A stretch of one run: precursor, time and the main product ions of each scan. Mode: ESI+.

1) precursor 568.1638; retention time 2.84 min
[
> 120.0424:22
> 132.0439:191
> 133.0474:21
> 148.0432:45
> 149.0450:36
> 150.0556:110
> 151.0607:28
> 160.0411:125
> 178.0491:29
> 204.0288:24
> 228.0641:20
> 235.0711:216
> 236.0678:27
> 245.0552:28
> 255.0739:46
> 263.0674:999
> 264.0737:139
> 271.0617:157
> 279.0584:21
> 283.0596:33
> 284.0619:30
> 312.0882:28
> 397.1809:24
> 410.1998:28
> 414.1696:22
> 499.2474:90
> 500.2548:33
]

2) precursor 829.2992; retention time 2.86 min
[
> 103.0550:101
> 107.0494:158
> 131.0504:999
> 132.0546:71
> 155.1060:21
> 193.0508:39
> 205.0523:31
> 235.0581:25
> 259.0991:60
> 275.0919:28
> 277.1076:307
> 287.0903:25
> 299.0916:26
> 341.1014:52
> 367.1223:23
> 385.1297:35
> 499.1618:30
> 517.1700:30
> 533.1787:24
> 551.1890:67
]

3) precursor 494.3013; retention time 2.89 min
[
> 71.0487:42
> 93.0713:63
> 95.0868:776
> 96.0890:47
> 97.0673:26
> 99.0466:39
> 101.0630:39
> 107.0834:24
> 109.1020:570
> 110.1068:42
> 113.0612:93
> 113.0967:798
> 114.1025:65
> 119.0849:60
> 137.0965:399
> 138.1013:37
> 155.1077:999
> 156.1074:86
> 173.1186:533
> 174.1221:56
> 327.2173:272
> 328.2205:31
> 345.2249:74
]

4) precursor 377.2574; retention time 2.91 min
[
> 71.0507:177
> 79.0286:79
> 81.0679:55
> 93.0709:70
> 95.0477:48
> 95.0863:999
> 96.0896:59
> 105.0613:54
> 109.0210:85
> 109.0624:77
> 109.1012:428
> 113.0196:137
> 113.0621:79
> 113.0966:307
> 119.0851:58
> 127.0768:56
> 137.0977:547
> 138.0994:91
> 155.1082:78
> 167.0753:59
> 169.1199:124
> 172.9790:101
> 187.1335:219
> 260.2000:47
> 287.0927:64
> 291.1213:53
> 334.2754:87
> 366.1534:51
]

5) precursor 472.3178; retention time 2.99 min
[
> 84.0454:526
> 87.0560:999
> 93.0720:245
> 97.0647:377
> 98.0253:307
> 101.0715:415
> 111.0549:259
> 115.0514:394
> 128.0804:394
> 129.0671:638
> 135.1179:201
> 136.0155:267
> 136.0410:224
> 146.0912:254
> 156.0765:196
> 167.0445:233
> 177.1609:282
> 184.0698:254
> 195.1735:389
> 198.0893:210
> 212.2029:860
> 226.0821:770
> 243.1127:404
> 299.2340:310
> 327.2269:490
> 420.2423:300
> 438.2527:192
> 455.2780:215
]

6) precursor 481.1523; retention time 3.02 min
[
> 151.0378:838
> 238.0616:159
> 239.0689:219
> 243.0637:182
> 253.0968:191
> 281.0940:306
> 297.0747:826
> 309.0434:266
> 313.1095:229
> 315.1014:138
> 324.0650:222
> 339.0873:155
> 343.0921:135
> 344.1011:145
> 346.0722:138
> 349.0691:253
> 361.1053:486
> 372.1001:140
> 375.1226:259
> 376.1337:172
> 387.1203:174
> 388.0921:999
> 389.1008:222
> 403.1130:494
> 404.1245:193
> 431.1091:274
> 435.1489:166
> 481.1585:423
]

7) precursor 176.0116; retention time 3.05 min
[
> 73.0040:36
> 77.0000:30
> 77.9888:45
> 79.0232:33
> 86.0042:219
> 86.9939:98
> 87.9268:37
> 87.9999:33
> 94.9007:46
> 95.0100:999
> 95.1330:31
> 95.9990:25
> 100.9829:46
> 104.0149:387
> 107.0029:50
> 116.0071:441
> 116.9995:48
> 117.9971:28
> 118.9485:44
> 118.9941:72
> 125.0040:55
> 129.0053:29
> 136.9985:33
> 138.0011:23
> 146.0074:176
]

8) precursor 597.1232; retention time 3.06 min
[
> 77.0369:26
> 80.9551:44
> 121.0066:32
> 121.0300:134
> 131.0376:44
> 132.0440:82
> 148.0396:999
> 164.0334:25
> 168.2164:27
> 176.0348:592
> 177.0400:127
> 180.0695:25
> 194.0452:43
> 205.0625:40
> 210.1080:26
> 232.0477:84
> 233.0547:245
> 244.0520:26
> 259.0773:50
> 261.0512:986
> 262.0584:128
> 273.1209:40
> 284.0865:31
> 291.1573:52
> 309.0548:280
> 493.1259:26
> 521.1370:30
> 589.1032:25
]

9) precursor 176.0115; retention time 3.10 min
[
> 70.9947:28
> 77.0004:174
> 86.0050:322
> 94.9781:32
> 95.0099:999
> 95.8595:42
> 95.9973:26
> 96.1073:49
> 100.9863:69
> 104.0146:384
> 109.9860:44
> 116.0057:278
> 116.9970:41
> 120.9624:28
> 125.0123:214
> 137.0035:52
> 146.0115:55
]

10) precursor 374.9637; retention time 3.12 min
[
> 132.0439:77
> 133.0275:87
> 145.0504:83
> 146.0259:122
> 146.0622:87
> 147.0282:102
> 148.0249:87
> 162.0268:66
> 163.0933:114
> 171.0435:196
> 173.0432:83
> 174.0779:132
> 176.0418:81
> 177.0455:139
> 178.0483:122
> 179.0538:84
> 181.0614:96
> 190.0476:66
> 191.0778:101
> 191.1709:74
> 201.0692:121
> 203.0549:98
> 203.0847:77
> 247.0347:71
> 247.0705:999
> 248.0598:205
> 267.1120:75
> 271.0582:87
]

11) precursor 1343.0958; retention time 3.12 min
[
> 229.0625:25
> 230.0672:23
> 247.0711:999
> 248.0766:472
> 249.0793:59
> 374.9595:122
> 375.9638:62
]

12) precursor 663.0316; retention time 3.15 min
[
> 146.0600:30
> 148.0394:65
> 161.0239:24
> 162.0564:23
> 173.0238:20
> 176.0347:27
> 190.0502:71
> 194.0435:26
> 201.0657:105
> 202.0713:40
> 219.0774:39
> 229.0589:36
> 230.0671:100
> 231.0729:36
> 246.0639:28
> 247.0714:999
> 248.0764:386
> 249.0803:26
]

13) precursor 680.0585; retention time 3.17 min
[
> 113.0596:25
> 132.0462:45
> 140.1455:30
> 147.0332:23
> 158.0042:45
> 161.0230:42
> 162.0616:41
> 173.0086:29
> 176.0360:65
> 177.0211:33
> 190.0524:102
> 194.0405:45
> 201.0645:77
> 219.0743:69
> 230.0699:139
> 247.0701:999
> 247.9856:24
> 248.0788:499
> 256.2408:42
> 317.2097:23
> 348.9789:34
> 374.9555:31
> 411.0466:25
> 441.6877:23
> 481.2048:23
> 598.1076:26
> 601.3394:25
> 648.8116:22
]

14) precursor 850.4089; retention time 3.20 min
[
> 83.0501:206
> 84.0449:177
> 138.0546:954
> 139.0572:211
> 144.0649:374
> 168.0643:343
> 176.0209:239
> 204.0872:286
> 223.2055:188
> 306.2424:238
> 338.2030:682
> 356.2069:347
> 392.2147:208
> 432.2128:257
> 450.2461:205
> 462.2907:482
> 463.2953:169
> 518.2403:282
> 574.3062:273
> 610.3339:860
> 611.3267:326
> 648.2850:731
> 666.2923:640
> 667.3027:355
> 684.2992:197
> 741.3673:191
> 749.3241:206
> 850.3981:999
]

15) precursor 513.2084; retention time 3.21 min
[
> 83.0868:121
> 96.0464:95
> 107.0861:81
> 111.0367:82
> 140.0016:456
> 149.1337:166
> 158.0139:961
> 159.1209:91
> 176.0241:653
> 194.0337:326
> 200.0221:447
> 218.0339:999
> 237.0242:108
> 240.0822:161
> 241.2325:125
> 255.0779:94
> 306.2336:101
> 331.1434:109
> 332.1554:114
> 352.1200:131
> 375.1589:150
> 378.2651:135
> 421.2425:123
> 426.2512:94
> 436.1631:88
> 444.2786:92
> 462.2880:267
> 463.2809:96
]

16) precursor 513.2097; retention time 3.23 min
[
> 83.0888:74
> 139.9685:78
> 140.0022:469
> 156.0662:125
> 158.0128:930
> 168.0011:86
> 176.0240:999
> 187.0024:121
> 194.0350:266
> 200.0257:347
> 205.0229:74
> 218.0345:373
> 238.0152:84
> 240.0862:154
> 240.2280:155
> 282.2498:82
> 306.2422:116
> 328.1559:175
> 360.2531:92
> 361.2637:82
> 368.0304:71
> 375.1708:142
> 378.2639:93
> 386.1943:72
> 425.8605:82
> 435.0895:73
> 435.1982:167
> 462.2842:298
]

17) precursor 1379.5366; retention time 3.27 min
[
> 84.0460:77
> 126.0552:78
> 135.1191:51
> 138.0569:392
> 144.0668:246
> 145.0688:52
> 156.0668:52
> 168.0663:251
> 186.0804:119
> 204.0880:467
> 205.1971:50
> 222.0755:73
> 223.2068:135
> 240.0864:59
> 240.2318:72
> 306.2425:282
> 308.2548:56
> 352.1167:76
> 360.2523:68
> 462.2843:154
> 574.3125:198
> 575.3124:74
> 610.3363:999
> 611.3391:346
> 612.3471:104
> 628.3419:269
> 629.3478:69
> 831.4225:44
]

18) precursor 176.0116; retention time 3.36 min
[
> 77.0013:121
> 79.0147:21
> 86.0049:287
> 86.9930:152
> 87.0723:21
> 88.0010:30
> 95.0092:999
> 95.9986:78
> 97.0040:39
> 100.1023:44
> 104.0156:275
> 107.9922:34
> 108.9947:33
> 116.0055:262
> 125.0113:109
> 126.0049:37
> 133.0550:35
> 146.0023:59
> 156.9878:30
]

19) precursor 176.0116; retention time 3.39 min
[
> 73.9891:41
> 74.9709:27
> 76.9915:52
> 77.9979:20
> 86.0041:159
> 86.9934:44
> 95.0093:999
> 95.0521:38
> 95.0649:44
> 95.9951:82
> 99.0039:24
> 104.0140:362
> 105.0007:34
> 109.9831:26
> 113.0194:25
> 115.0503:24
> 116.0049:340
> 125.0111:98
> 136.9996:27
]

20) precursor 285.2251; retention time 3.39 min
[
> 79.0535:249
> 81.0709:445
> 91.0533:322
> 93.0703:357
> 95.0499:180
> 95.0867:199
> 105.0461:403
> 105.0695:999
> 107.0843:254
> 109.0631:190
> 119.0856:650
> 121.0644:213
> 129.0694:285
> 131.0861:380
> 133.1000:493
> 142.0767:244
> 143.0839:296
> 145.0999:387
> 151.1112:241
> 156.0957:191
> 157.0990:305
> 159.1174:499
> 161.0971:318
> 169.1001:267
> 175.1487:189
> 199.1487:178
> 204.1502:440
> 267.2042:191
]

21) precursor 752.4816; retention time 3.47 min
[
> 81.0358:27
> 81.0717:24
> 83.0503:34
> 91.0555:25
> 107.0873:135
> 109.0719:23
> 109.1043:26
> 111.0466:42
> 119.0865:999
> 120.0903:96
> 129.0542:61
> 131.0875:22
> 135.0815:621
> 136.0859:39
> 145.1008:29
> 147.0641:21
> 267.2093:55
> 281.1394:137
> 285.2280:45
> 303.2321:23
> 415.2138:765
> 416.2170:124
> 432.2356:75
]

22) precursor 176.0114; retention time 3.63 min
[
> 76.9996:77
> 83.0219:37
> 85.9894:37
> 86.0063:217
> 86.0863:36
> 86.9959:157
> 90.9297:22
> 95.0105:999
> 96.0013:67
> 97.0050:78
> 102.9563:35
> 104.0153:604
> 104.9662:26
> 105.0228:30
> 107.0007:57
> 107.9919:31
> 115.1495:77
> 116.0065:299
> 117.0066:39
> 117.9998:37
> 125.0096:93
> 126.0181:63
> 137.0013:35
> 137.9296:27
> 138.9345:37
> 146.0159:64
> 155.9385:34
> 170.9992:39
]

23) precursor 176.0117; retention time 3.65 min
[
> 76.9984:37
> 77.9906:35
> 85.9871:29
> 86.0040:149
> 86.9985:67
> 88.0028:43
> 95.0103:999
> 96.0100:92
> 103.9608:32
> 104.0148:714
> 108.0138:37
> 108.9966:31
> 109.9881:50
> 116.0068:202
> 117.0079:28
> 125.0106:110
> 126.0148:28
> 146.0113:139
]

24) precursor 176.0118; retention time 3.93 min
[
> 76.9980:126
> 84.1111:78
> 86.0065:448
> 87.0012:73
> 88.1033:44
> 89.0356:38
> 95.0100:999
> 95.9963:73
> 104.0144:260
> 115.9925:42
> 116.0089:132
> 117.0129:93
> 122.0768:57
> 125.0112:150
> 146.0101:55
]

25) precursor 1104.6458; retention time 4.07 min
[
> 144.0997:846
> 145.1086:105
> 148.0674:78
> 154.1226:255
> 158.1196:160
> 172.0952:436
> 244.1169:573
> 315.1887:999
> 329.2054:98
> 343.1834:240
> 345.1966:93
> 383.1697:75
> 486.2807:115
> 514.3053:92
> 515.2526:85
> 602.9541:78
> 657.3614:101
> 658.3649:150
> 685.3702:227
> 745.4208:90
> 856.4903:229
> 857.4815:151
> 884.5051:174
> 1027.5947:163
> 1029.0109:95
> 1087.6061:593
> 1088.5963:355
> 1104.6400:125
]

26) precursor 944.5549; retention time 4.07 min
[
> 72.0806:107
> 97.0283:46
> 144.0999:999
> 145.1074:63
> 158.1202:81
> 172.0954:626
> 172.1297:195
> 173.0857:58
> 182.1188:48
> 244.1134:78
> 272.1544:74
> 315.1882:390
> 316.1840:77
> 329.2091:85
> 330.2140:41
> 343.1846:181
> 343.2198:49
> 357.1574:42
> 401.7715:40
> 443.2327:109
> 514.2957:189
> 528.3255:56
> 542.3255:104
> 543.3088:47
> 614.3171:49
> 685.3909:161
> 686.4072:76
> 714.4003:78
]

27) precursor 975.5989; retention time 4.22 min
[
> 126.1318:125
> 144.1040:511
> 145.1036:103
> 158.1181:999
> 172.0973:95
> 173.1410:109
> 186.1580:115
> 190.0687:105
> 298.2224:157
> 323.2007:110
> 329.2052:509
> 330.2112:173
> 343.2256:647
> 344.2309:100
> 357.2052:189
> 375.2210:92
> 443.2065:103
> 528.3300:198
> 543.0855:95
> 556.3287:291
> 699.4193:327
> 870.9153:152
> 898.5502:96
> 926.5406:129
> 926.5877:124
> 958.4966:102
> 958.5489:251
> 959.5624:116
]

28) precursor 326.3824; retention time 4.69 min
[
> 76.9335:110
> 92.9498:73
> 102.9377:75
> 110.9586:69
> 169.9229:48
> 173.0721:51
> 181.0102:77
> 184.0780:96
> 188.9275:70
> 220.8694:69
> 228.8926:71
> 230.8989:55
> 233.9024:82
> 238.8787:64
> 261.8939:117
> 279.9074:64
> 285.2700:50
> 326.3831:999
]

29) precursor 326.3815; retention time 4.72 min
[
> 72.0404:91
> 94.9435:51
> 109.0993:61
> 188.9255:77
> 200.9857:107
> 216.0989:83
> 216.8900:69
> 228.8817:51
> 251.9165:126
> 252.9061:66
> 267.2652:105
> 286.3092:135
> 326.3785:999
]

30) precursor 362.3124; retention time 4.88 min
[
> 79.0212:389
> 83.0844:32
> 88.0764:65
> 102.0926:38
> 110.0863:24
> 123.9170:28
> 152.9526:45
> 170.9600:25
> 238.8720:23
> 270.8796:27
> 277.0961:24
> 284.2963:999
> 285.1139:25
> 285.2993:138
> 298.8810:68
]

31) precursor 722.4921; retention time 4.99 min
[
> 93.0723:47
> 98.0347:53
> 113.0115:51
> 133.1097:40
> 140.1424:40
> 146.8990:41
> 153.0888:45
> 171.1100:38
> 201.1257:55
> 209.1131:39
> 213.1299:48
> 217.1232:60
> 280.3067:78
> 282.3159:340
> 283.3174:69
> 286.0898:58
> 289.1289:48
> 298.3085:467
> 299.3099:85
> 368.3280:51
> 516.4470:68
> 524.4127:52
> 542.3956:63
> 560.4285:999
> 561.4371:225
> 700.2318:42
> 704.5220:52
> 722.4816:964
]

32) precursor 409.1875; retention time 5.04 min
[
> 70.9783:42
> 76.9533:46
> 78.9434:46
> 87.0198:47
> 88.0213:39
> 89.0417:95
> 116.0523:647
> 117.0541:30
> 118.0477:43
> 118.0707:93
> 127.1472:42
> 128.1428:94
> 129.1515:60
> 133.0712:65
> 137.0991:25
> 169.0862:39
> 172.1147:999
> 173.1189:55
> 174.0547:25
> 204.0888:691
> 205.0933:109
> 206.0889:47
> 378.1532:22
> 390.2320:35
]

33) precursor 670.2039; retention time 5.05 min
[
> 116.0541:154
> 128.1431:57
> 140.1436:21
> 172.1133:55
> 205.0034:92
> 219.0190:34
> 236.9929:22
> 248.0608:28
> 281.0371:30
> 464.1111:182
> 465.1103:231
> 466.1094:999
> 467.1101:83
> 468.1083:206
]

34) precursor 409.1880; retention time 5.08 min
[
> 71.0797:71
> 88.0249:116
> 102.0760:34
> 116.0536:859
> 116.1201:42
> 117.0604:63
> 118.0533:78
> 120.0933:41
> 128.1220:31
> 128.1418:150
> 129.1467:74
> 172.1149:999
> 173.1203:56
> 189.0783:61
> 204.0854:659
> 205.0864:136
> 246.0897:92
> 284.2459:73
> 290.0841:62
> 300.7960:46
> 347.2752:36
> 362.2890:62
]

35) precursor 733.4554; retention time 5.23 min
[
> 93.0644:6
> 116.0547:6
> 158.0957:7
> 237.1102:47
> 281.1344:55
> 282.1442:13
> 346.2851:8
> 437.9990:6
> 439.3860:6
> 440.3463:6
> 475.3073:59
> 476.2998:6
> 476.3368:6
> 500.4759:6
> 501.3157:23
> 509.4844:10
> 527.3390:9
> 591.5345:8
> 667.2002:8
> 671.4554:24
> 689.4492:37
> 690.4675:34
> 698.4345:9
> 700.4216:7
> 715.4329:154
> 716.4410:44
> 717.4267:8
> 733.4489:999
]

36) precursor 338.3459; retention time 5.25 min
[
> 72.0817:74
> 73.0839:98
> 79.0540:105
> 83.0869:107
> 93.0724:144
> 97.0652:99
> 100.0763:164
> 109.1025:79
> 111.1167:75
> 114.0940:88
> 121.0989:140
> 125.1333:207
> 126.0978:75
> 128.1059:221
> 135.1163:84
> 149.1338:258
> 153.1254:97
> 163.1529:111
> 191.0234:112
> 193.1925:76
> 214.1194:118
> 256.2693:83
> 268.2713:157
> 296.2979:87
> 303.3004:229
> 321.3118:349
> 322.3163:70
> 338.3439:999
]

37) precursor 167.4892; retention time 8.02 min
[
> 79.0196:58
> 87.9655:93
> 90.9939:104
> 92.9942:101
> 96.0210:100
> 99.9988:49
> 101.9981:999
> 102.9674:73
> 107.9772:117
> 108.0163:138
> 109.0067:132
> 110.9985:79
> 118.9239:79
> 120.9805:65
> 134.9156:49
> 136.9129:45
> 137.9454:56
> 138.0169:206
> 152.0010:75
> 152.9939:84
]

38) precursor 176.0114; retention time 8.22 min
[
> 77.0009:171
> 77.9858:58
> 86.0062:340
> 86.9690:26
> 86.9937:49
> 90.9665:31
> 95.0091:999
> 95.0466:29
> 95.1316:21
> 95.9996:49
> 104.0144:297
> 105.0120:42
> 107.0000:30
> 107.0683:29
> 108.0114:84
> 116.0068:220
> 117.0052:25
> 125.0103:184
> 146.0095:88
]

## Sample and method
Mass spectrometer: Maxis II HD Bruker q-TOF
Material: 5,7-dihydroxy-2-[4-hydroxy-3-[(2S,3R,4S,5R)-3,4,5-trihydroxyoxan-2-yl]oxyphenyl]-3-methoxychromen-4-one
Run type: standard
Title: NIH NGC Natural Products 2406 Standards analyzed by untargeted LC-MS/MS in positive ionization mode - part 1
